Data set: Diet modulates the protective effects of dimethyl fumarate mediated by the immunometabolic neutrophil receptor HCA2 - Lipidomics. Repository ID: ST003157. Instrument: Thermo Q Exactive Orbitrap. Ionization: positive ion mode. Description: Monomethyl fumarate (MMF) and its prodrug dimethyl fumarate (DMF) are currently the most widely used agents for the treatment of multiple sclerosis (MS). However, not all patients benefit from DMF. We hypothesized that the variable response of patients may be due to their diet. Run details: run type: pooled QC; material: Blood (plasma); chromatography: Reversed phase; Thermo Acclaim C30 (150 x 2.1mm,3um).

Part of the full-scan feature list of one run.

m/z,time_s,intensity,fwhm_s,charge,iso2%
945.594,754,2.8e5,15,1,-
1570.545,754,2.8e5,15,-,-
1228.904,754,2.8e5,12,2,-
890.663,754,2.2e5,31,-,-
996.593,754,1.9e5,18,-,-
902.586,757,9.2e6,17,1,18
600.520,757,7.8e6,17,-,-
1187.962,757,1.7e6,12,1,28
970.573,757,1.6e6,17,1,18
919.575,757,1.4e6,17,1,-
1038.561,757,9.3e5,17,1,-
621.449,757,8.6e5,17,1,-
835.099,757,7.7e5,12,-,-
812.515,757,7.4e5,23,1,-
916.601,757,6.6e5,17,1,-
383.315,757,5.6e5,14,-,-
628.551,757,5.4e5,17,-,-
1240.403,757,5.1e5,12,2,-
439.378,757,4.2e5,11,-,-
987.562,757,3.8e5,23,-,-
657.581,757,2.9e5,11,-,-
960.543,757,1.9e5,15,-,-
766.611,759,3.2e6,23,1,-
892.557,759,5.7e5,17,-,-
807.635,762,7.3e6,17,1,11
848.652,762,4.3e6,20,1,13
870.635,762,8.0e5,17,-,-
875.623,762,7.7e5,11,1,-
1279.825,762,4.9e5,23,1,-
1473.916,764,9.0e6,14,1,39
862.628,764,4.3e6,29,1,-
1500.852,764,1.3e6,11,1,-
934.690,764,1.3e6,11,1,-
761.922,764,1.2e6,11,-,-
884.615,764,7.8e5,14,1,-
1438.878,764,5.1e5,11,-,-
866.656,764,3.5e5,31,-,-
1168.730,764,3.5e5,17,-,-
781.621,767,4.6e6,11,1,-
794.602,767,3.9e6,15,1,-
575.504,767,3.9e6,15,1,-
852.570,767,3.6e6,11,1,-
1427.104,767,1.0e6,11,-,-
849.611,767,4.1e5,11,-,-
1403.105,770,6.6e6,13,1,-
641.512,770,4.6e6,15,1,-
610.541,770,3.6e6,15,1,-
1623.207,770,2.0e6,9,-,-
821.622,770,1.4e6,18,-,-
1222.344,770,1.2e6,13,-,-
716.596,770,1.1e6,22,-,-
797.590,770,6.9e5,9,-,-
639.572,770,5.7e5,28,-,-
1155.725,770,4.8e5,11,-,-
1546.178,770,4.6e5,13,-,-
1440.889,770,3.9e5,11,-,-
1550.207,773,8.3e6,16,1,47
1572.190,773,5.5e6,12,1,74
826.571,773,4.9e6,29,1,17
1624.216,773,4.1e6,16,1,53
728.560,773,4.1e6,12,1,-
788.737,773,2.2e6,20,1,-
1217.913,773,1.9e6,20,2,-
1191.395,773,1.9e6,12,2,-
1560.232,773,1.5e6,12,1,-
1584.218,773,1.4e6,16,1,93
751.527,773,1.3e6,25,1,-
810.518,773,1.2e6,25,-,-
847.664,773,1.2e6,34,-,-
1247.393,773,1.1e6,20,-,-
1596.182,773,1.1e6,22,1,-
1620.197,773,1.0e6,19,-,-
1582.207,773,9.5e5,12,1,-
810.534,773,7.6e5,25,-,-
1755.308,773,7.5e5,13,-,-
1693.207,773,5.9e5,22,-,-
1649.215,773,5.7e5,29,-,-
337.273,773,5.6e5,10,-,-
1281.386,773,3.7e5,22,-,-
601.519,777,7.6e6,16,1,-
636.556,777,6.8e6,16,1,-
754.574,777,6.7e6,16,1,13
1193.412,777,4.5e6,13,2,-
850.631,777,3.7e6,19,1,22
1632.202,777,2.9e6,13,2,-
2385.815,777,2.6e6,13,1,-
1587.217,777,2.6e6,13,2,-
1542.182,777,2.6e6,13,1,63
613.556,777,2.2e6,16,-,-
1585.704,777,2.0e6,13,-,-
1272.391,777,1.7e6,22,2,-
2386.314,777,1.6e6,13,2,-
1981.517,777,1.6e6,10,-,-
2026.008,777,1.6e6,13,2,-
1669.199,777,1.6e6,20,-,-
1667.698,777,1.5e6,17,2,-
789.501,777,1.3e6,16,-,-
1646.214,777,1.2e6,16,-,-
2040.018,777,1.1e6,10,-,-
619.529,777,8.7e5,16,-,-
1680.212,777,8.5e5,13,1,-
1233.882,777,8.4e5,20,2,-
2061.002,777,8.3e5,13,-,-
1565.169,777,7.8e5,13,-,-
1651.222,777,6.5e5,19,-,-
2453.806,777,6.4e5,13,1,-
1235.390,777,6.3e5,13,-,-
1657.166,777,5.5e5,16,-,-
870.561,777,5.2e5,36,-,-
846.672,777,4.9e5,31,-,-
788.558,780,7.5e6,19,1,-
1666.195,780,7.2e6,20,1,57
1992.512,780,6.7e6,13,1,-
1993.014,780,6.5e6,13,1,-
826.631,780,5.7e6,22,1,18
788.715,780,4.6e6,22,1,-
1238.398,780,4.0e6,20,2,-
811.100,780,3.5e6,25,1,-
1215.931,780,3.4e6,17,2,-
799.607,780,3.3e6,20,2,-
2004.543,780,2.5e6,13,-,-
2388.832,780,2.3e6,13,-,-
1609.733,780,2.2e6,17,2,-
2004.035,780,2.1e6,13,1,-
788.477,780,1.3e6,16,-,-
770.571,780,1.3e6,13,-,-
1249.926,780,1.3e6,19,2,-
2398.846,780,1.2e6,13,-,-
1643.727,780,1.1e6,13,2,-
990.705,780,1.0e6,13,1,-
1640.702,780,1.0e6,13,2,-
788.387,780,9.9e5,16,-,-
1628.685,780,9.1e5,13,1,-
1639.214,780,8.2e5,13,2,-
1637.228,780,4.6e5,17,-,-
1621.263,783,8.6e6,17,1,50
1284.421,783,1.4e6,13,-,-
822.125,783,1.2e6,16,-,-
1689.244,783,1.1e6,13,1,-
1734.180,783,1.0e6,22,1,66
1306.384,783,9.7e5,19,2,-
1246.891,783,8.8e5,22,1,-
1683.183,783,8.1e5,22,-,-
1284.922,783,7.7e5,16,-,-
845.092,783,7.6e5,20,-,-
872.568,783,4.9e5,25,-,-
895.577,787,3.2e6,31,1,-
901.638,787,1.8e6,19,1,-
868.555,787,1.3e6,33,1,-
742.610,787,8.2e5,28,-,-
1340.883,787,5.5e5,19,2,-
1028.576,787,3.9e5,20,-,-
864.648,790,4.6e6,21,1,-
946.574,790,2.9e6,33,1,13
1014.563,790,1.5e6,37,1,-
892.603,790,1.1e6,37,1,-
1082.549,790,8.7e5,20,1,-
886.629,790,7.7e5,17,1,-
960.592,790,5.0e5,20,-,-
936.545,790,4.8e5,17,-,-
963.566,790,4.3e5,20,-,-
1150.535,790,4.1e5,23,1,-
1096.568,790,4.0e5,17,-,-
1593.246,793,8.1e5,9,-,-
764.642,793,6.6e5,11,1,-
1479.136,793,6.5e5,12,1,-
686.575,793,6.1e5,11,1,-
984.707,793,5.6e5,14,-,-
823.604,793,5.6e5,20,2,-
782.656,793,4.5e5,11,1,-
1595.252,793,3.9e5,11,-,-
734.606,793,3.6e5,23,1,-
804.632,796,1.6e6,17,1,16
691.529,796,1.2e6,14,1,-
929.733,796,1.1e6,14,1,-
1482.906,796,8.5e5,14,1,78
1504.886,796,5.5e5,14,1,74
1499.932,796,5.0e5,14,1,93
1189.792,796,4.3e5,11,-,-
1167.810,796,4.3e5,11,1,-
876.569,796,2.9e5,26,1,-
1031.550,796,2.6e5,17,-,-
1004.531,796,2.1e5,19,-,-
1519.186,796,2.0e5,11,-,-
730.576,799,2.7e6,14,1,12
589.556,799,1.2e6,14,1,-
928.602,799,7.9e5,17,1,25
752.558,799,6.7e5,14,1,-
774.542,799,3.9e5,14,-,-
918.621,799,3.0e5,19,-,-
884.576,799,2.9e5,19,-,-
873.683,799,2.6e5,11,-,-
768.590,799,2.1e5,27,-,-
903.592,799,2.0e5,17,-,-
859.604,799,1.9e5,14,-,-
807.636,801,7.2e6,17,1,11
822.636,801,5.0e6,19,1,-
860.615,801,4.7e6,17,1,22
1398.151,801,3.8e6,11,1,42
904.602,801,3.4e6,19,1,15
